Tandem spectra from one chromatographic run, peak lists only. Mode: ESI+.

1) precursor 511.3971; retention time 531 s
87.0422 65
99.0445 90
99.0886 55
111.0838 86
119.0835 41
155.1021 40
161.0926 83
204.0938 61
211.1308 161
212.1248 72
227.1981 109
244.2227 35
256.2690 61
269.1780 33
273.1663 76
273.7885 41
274.8060 65
306.2752 63
311.1244 37
311.1610 50
353.2668 31
381.7911 34
395.1950 32
434.9969 56
447.8220 19
452.4008 37
470.0629 51
509.2331 52
509.4553 51
511.3977 1000

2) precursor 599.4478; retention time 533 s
81.0299 34
87.0445 50
115.1130 80
117.0892 110
173.1541 171
175.1268 30
214.1539 29
231.1907 72
233.1765 46
234.1867 23
242.1104 36
249.2038 50
281.2476 60
291.2202 29
317.1733 24
327.3264 22
349.2616 22
367.2725 31
369.2693 31
370.2720 32
371.2455 25
429.2778 29
455.3265 22
457.3481 366
458.3544 73
459.3464 54
499.3578 1000
500.3582 204
501.3814 34
543.3759 30
567.4122 38
568.4203 26
581.4292 43
582.4640 23
597.4346 43
599.4467 672

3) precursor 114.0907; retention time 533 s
113.1258 36
114.0247 73
114.0708 201
114.0903 1000

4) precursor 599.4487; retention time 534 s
95.0876 61
115.1108 287
117.0873 57
127.1442 42
141.1670 37
173.1532 365
174.1585 51
175.1317 100
199.2026 41
214.1524 107
215.1622 39
229.1932 44
231.1949 86
233.1741 84
241.1015 40
281.2465 115
285.1265 46
309.2429 52
317.2065 40
334.2722 82
350.2668 84
371.2345 65
387.2633 46
430.2691 39
457.3496 399
458.3530 139
459.3514 44
487.3142 43
499.3583 893
500.3654 249
501.3614 47
503.3490 44
562.4055 39
567.4099 46
596.4642 65
599.4449 1000

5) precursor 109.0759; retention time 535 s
109.0757 1000

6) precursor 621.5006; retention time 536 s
111.0802 44
117.0885 36
150.0746 66
171.1172 33
177.1031 43
185.1549 47
204.9707 34
210.1853 28
227.9240 33
232.1967 32
270.9209 59
293.2785 32
331.9482 32
333.1526 30
333.2036 53
336.9478 36
364.2153 27
369.2276 33
388.2331 32
399.2464 36
413.9793 64
415.9533 33
433.2864 45
455.9844 27
475.9897 30
478.0007 58
487.3192 34
506.4366 30
539.9988 59
558.0047 38
618.4382 68
618.4915 34
619.3703 88
619.4656 89
619.5551 46
621.5042 1000

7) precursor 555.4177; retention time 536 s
115.0744 34
146.9777 14
154.0613 13
173.1551 14
176.1355 16
197.0737 12
221.1333 19
222.1236 14
227.1979 20
237.0748 20
242.1112 16
249.0743 14
264.2656 18
282.2836 17
284.9377 13
298.2368 17
309.1664 15
311.2539 14
345.3149 13
395.3081 16
413.3258 232
414.3255 51
415.3112 14
429.3187 12
455.3308 543
456.3355 140
457.3405 48
521.4535 21
523.3998 36
524.4007 15
534.4710 24
536.5062 14
537.4206 39
553.4063 19
553.4951 13
555.4222 1000

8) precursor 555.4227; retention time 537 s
82.9452 23
85.1018 25
114.0294 27
117.0789 31
122.1005 29
124.0885 30
153.0551 20
184.0672 18
197.0741 25
233.1828 24
255.2366 18
257.1993 25
267.1700 20
282.2798 18
307.1484 21
311.2517 24
334.2821 17
411.3121 19
413.3209 192
414.3318 83
432.2678 18
454.3373 18
455.3333 630
456.3362 262
456.4498 17
457.3348 53
458.3477 25
523.3988 50
524.4022 18
536.5049 25
537.4271 25
537.4947 17
552.6324 17
553.4114 21
553.4634 18
555.4226 1000

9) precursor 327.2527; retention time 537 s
109.0949 71
127.0908 33
127.1099 133
139.0704 31
163.1077 32
230.1060 33
238.8690 28
252.9877 43
258.2834 27
283.1513 38
289.2171 22
291.1559 35
327.2518 1000

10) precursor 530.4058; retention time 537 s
125.0907 38
127.1106 39
127.1510 32
201.1445 36
216.1258 34
233.1753 34
234.7714 16
234.8526 28
245.0442 34
255.2343 146
256.1217 32
264.2638 37
265.1939 39
275.1077 24
280.2560 21
283.2635 43
309.2412 43
325.8072 19
326.4021 16
327.2508 1000
328.2534 172
328.6619 14
329.2595 76
345.2060 44
473.0298 25
515.5207 17
527.4198 93
528.3638 24
528.4455 50

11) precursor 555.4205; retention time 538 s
115.0743 100
141.1647 64
166.0890 78
186.1060 72
191.1847 89
203.1284 86
264.2805 69
268.2596 247
288.2709 71
291.2239 103
298.2709 98
299.2759 74
311.2525 89
319.3121 89
345.7109 120
381.3418 84
412.9334 71
413.3211 232
425.4279 77
436.2646 74
455.3327 146
456.3394 179
459.2659 81
493.3390 80
493.4467 71
512.9971 74
518.4974 132
535.5057 71
536.4928 359
537.5380 68
540.5004 199
552.4374 77
552.4990 75
552.5627 97
553.4212 121
555.4192 1000

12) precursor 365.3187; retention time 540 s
77.0410 59
105.0758 79
107.0700 67
107.0849 77
133.0955 39
157.0948 77
180.0738 52
183.1196 95
195.2088 45
197.1264 62
211.1545 53
225.1696 60
234.1780 55
235.0925 56
240.1701 59
253.1917 113
271.2431 43
323.2630 34
349.3502 29
363.3126 78
365.3217 1000

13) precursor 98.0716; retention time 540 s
98.0703 1000

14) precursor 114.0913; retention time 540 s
113.0463 107
113.0720 168
114.0910 1000

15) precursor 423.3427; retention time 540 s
99.1129 86
109.1040 164
123.0789 189
203.0422 121
237.1158 74
263.0314 66
311.1832 49
347.2485 51
349.1600 72
371.3639 97
387.2183 97
387.7086 72
403.2774 82
421.2382 96
421.3397 99
423.3387 1000

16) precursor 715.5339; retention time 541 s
117.0891 12
133.0862 12
159.1119 10
174.1605 10
199.1689 20
229.2023 10
239.1296 8
243.1450 14
255.2416 8
257.2468 13
267.2325 10
269.2110 9
280.1217 10
283.1688 9
305.2611 8
307.2513 10
317.2095 9
327.1972 11
349.1883 11
375.2446 9
399.3268 11
412.3689 9
429.2488 10
439.2626 10
459.2940 9
482.3859 14
485.3373 11
514.3300 11
547.3604 9
573.4163 8
617.4583 10
712.5892 9
712.6908 12
713.5457 28
713.9859 10
715.5312 1000

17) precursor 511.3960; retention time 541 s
99.0434 273
141.1605 191
171.0825 155
181.1285 151
203.1816 368
206.9732 161
213.0739 118
217.1227 132
223.0885 145
227.1922 174
243.1459 135
263.2000 164
263.2477 286
264.2690 122
351.2960 132
355.1170 178
411.3043 349
422.3471 164
431.3884 151
453.2762 138
454.3682 211
454.4854 138
461.3603 270
465.3709 109
466.3909 112
467.3321 178
469.3229 109
490.4648 148
491.4171 141
491.4510 118
493.4762 217
496.4878 118
508.3286 109
508.4527 138
508.4800 204
511.3975 1000

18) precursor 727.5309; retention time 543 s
99.1183 28
115.0761 47
117.0928 42
133.1067 27
174.0828 24
175.1376 24
211.0915 24
217.1278 25
241.1046 56
251.1797 24
297.1989 25
329.1982 33
350.2589 25
367.2822 30
373.1892 40
383.2397 25
436.7520 35
479.2561 24
488.3138 28
493.3982 27
494.3913 30
500.3729 29
515.3431 25
517.3729 264
518.3718 76
519.3794 36
559.3826 1000
560.3837 276
561.3876 56
686.4314 27
695.5164 33
697.5598 31
723.5399 25
725.5023 34
725.5523 46
727.5337 645

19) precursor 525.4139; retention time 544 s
102.1251 49
111.0830 43
113.0634 39
142.1651 43
167.1600 64
173.1420 16
191.1294 49
219.1601 55
220.2054 42
224.2365 67
236.2401 345
237.1060 12
237.2381 46
246.1954 39
250.2544 83
251.2568 64
252.9300 21
254.2455 19
255.2357 30
263.2361 42
264.2675 36
283.2889 31
310.1940 40
346.9570 24
425.2221 34
466.4208 54
478.4580 42
489.0411 20
490.4707 64
506.4785 56
508.4700 250
509.4692 44
522.5758 34
523.2313 48
523.3936 22
525.4138 1000

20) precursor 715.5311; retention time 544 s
103.0742 83
117.0915 180
133.0824 144
139.1478 101
141.1624 142
171.1422 128
175.1324 115
179.1302 103
199.0838 65
199.2012 62
203.1183 136
235.1212 63
239.1491 124
247.1952 95
254.2426 98
261.1693 109
271.1413 80
279.1773 60
283.2600 57
295.2260 59
328.1716 56
346.0169 65
347.1767 89
351.2078 95
371.1967 66
381.3416 106
397.2413 83
483.3677 70
519.3258 66
563.4924 92
574.3888 116
651.4613 60
658.3450 63
713.4850 125
713.5447 57
715.5381 1000

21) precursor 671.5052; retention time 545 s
87.0438 13
99.1170 8
115.0739 8
117.0913 21
133.0849 11
141.1631 8
157.1189 18
171.1425 15
172.1371 21
175.1288 11
177.1206 10
184.1307 14
193.1438 8
199.1682 10
200.1758 10
200.2112 16
233.1735 8
234.1707 8
251.1575 10
255.2333 8
265.1705 11
267.1850 11
291.1782 8
336.2803 8
361.0345 9
371.1044 8
387.2283 10
419.2169 8
447.3597 8
461.3730 9
506.4026 11
652.4882 10
653.4645 8
655.3741 9
669.4871 9
671.5059 1000

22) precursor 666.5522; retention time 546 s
101.0953 110
117.0957 117
119.0917 96
133.0846 170
141.1637 124
142.1680 69
171.1367 1000
172.1429 133
173.1392 78
175.0985 137
175.1321 274
177.1123 129
185.1104 79
185.1502 69
191.0659 79
198.2245 98
199.1654 195
227.1998 146
233.1652 127
242.2460 91
252.1460 68
255.1528 85
291.2190 91
291.2657 72
309.2149 75
337.0820 66
349.2549 78
383.1319 71
523.4073 105
535.4445 75
621.4346 105
650.5494 85
663.5096 120
664.4156 65
664.5114 115
666.5458 624

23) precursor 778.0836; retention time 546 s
101.0626 83
101.0946 97
117.0960 118
171.1387 82
175.0116 58
175.1323 61
178.1102 60
181.1922 52
192.1394 50
203.1239 55
208.9239 58
213.1461 55
227.1549 75
227.2147 47
233.1790 133
239.2419 50
246.9361 90
261.1688 53
269.2374 49
279.2022 61
283.2599 81
291.2258 63
315.9373 82
337.9436 58
439.9880 84
481.2706 45
561.9745 60
579.9816 46
647.9720 50
693.9943 1000
694.9935 57
736.0508 146
775.5267 47
775.5971 47
776.5710 48
778.0917 137

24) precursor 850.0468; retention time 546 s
87.0388 25
102.0677 27
115.0795 19
161.0399 19
171.1379 33
175.9886 47
199.1694 31
211.2442 18
228.9123 28
233.1766 31
246.9163 19
247.9359 28
259.9509 20
281.2481 57
289.1934 22
309.2776 41
310.2784 21
328.9747 35
339.9408 35
349.9861 22
359.9461 18
431.9432 37
452.9394 32
471.9606 27
523.9467 39
543.9587 41
563.9608 35
583.9657 22
655.9794 46
675.9750 91
747.5365 29
790.9658 21
808.0049 1000
809.0043 194
847.5840 30
850.0469 391

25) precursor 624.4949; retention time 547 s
115.1121 125
117.0927 91
137.1326 45
141.1554 65
147.1104 47
161.1310 128
171.1352 266
173.1519 106
175.1309 84
185.1514 70
188.1367 63
199.1671 236
200.1792 60
222.1798 47
223.1842 49
227.1935 59
231.1885 53
233.0082 49
243.9335 53
273.1695 47
292.2215 53
292.9147 52
308.2209 328
309.2119 61
316.2980 55
328.3013 59
352.9445 105
395.9741 50
398.9646 71
402.3267 169
540.0066 108
558.0180 90
605.4893 47
622.0220 765
622.5181 422
624.4980 1000

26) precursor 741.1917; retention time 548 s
85.1025 69
117.0890 89
157.1204 75
177.1113 107
199.2053 77
211.1046 64
221.0846 87
223.0570 76
225.0393 140
225.1816 62
233.1762 102
239.0921 80
240.0930 95
265.0184 108
281.0521 184
284.0227 83
285.0095 246
295.1086 83
297.1112 81
299.0565 1000
300.0594 218
344.9716 86
355.0681 149
356.0603 107
359.0251 213
360.0191 97
415.0295 136
416.0430 79
417.0351 98
429.0830 344
430.0810 86
503.1017 335
504.0989 160
505.1107 142
506.0914 71
719.5707 63

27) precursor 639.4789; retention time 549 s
87.0416 83
89.0612 69
117.0885 229
133.0811 91
157.1207 70
195.1057 105
221.1555 63
223.1717 101
240.1547 69
257.2435 77
259.1216 79
260.0736 77
261.2234 76
265.1884 52
272.1566 64
314.2735 64
323.2137 57
353.2198 53
365.2088 55
371.2349 52
382.2725 66
411.2817 63
428.2966 59
429.3219 176
430.3080 77
471.3304 1000
472.3395 196
542.4113 53
553.3998 95
575.3514 57
607.4438 59
621.4207 84
625.5336 57
637.4706 119
637.5493 71
639.4781 947

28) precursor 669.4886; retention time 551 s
86.1037 10
87.0447 26
90.0614 10
99.0511 11
99.0783 16
113.0949 18
115.0716 10
117.0941 16
141.1620 19
142.1305 18
161.1134 11
175.1302 33
176.1350 9
185.0566 10
205.1442 14
228.2027 17
234.1776 16
257.2468 10
283.2639 14
287.1439 14
298.6757 14
303.1892 11
315.1906 11
315.3279 14
339.3024 14
349.2810 9
353.2067 12
361.0448 10
455.3334 13
487.3365 12
488.3011 13
621.4216 12
655.6124 10
667.3982 14
667.4848 12
669.4903 1000

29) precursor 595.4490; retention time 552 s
87.0425 177
95.0835 90
96.0208 172
99.0782 122
100.1167 129
101.0997 169
113.0593 142
175.1279 291
233.1689 144
258.2430 134
261.1761 318
280.2531 127
293.1764 132
299.0520 147
310.3122 169
311.2589 122
369.2188 87
371.1948 87
385.2900 478
386.2978 361
411.3606 154
427.3039 1000
428.3046 236
474.2716 99
509.3967 112
511.2875 206
512.2793 249
537.4135 99
563.4326 117
577.5881 164
578.4613 169
579.4659 90
593.5040 129
593.5869 167
593.6245 124
595.4449 908

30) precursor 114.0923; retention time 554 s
113.0576 113
113.0988 130
114.0324 30
114.0907 1000

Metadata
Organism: Homo sapiens
MS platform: maXis
Preparation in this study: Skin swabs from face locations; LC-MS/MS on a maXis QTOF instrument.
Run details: treatment: Colgate facial cleanser; material: facial skin swab; time: day 14, 88 hours after use
Dataset: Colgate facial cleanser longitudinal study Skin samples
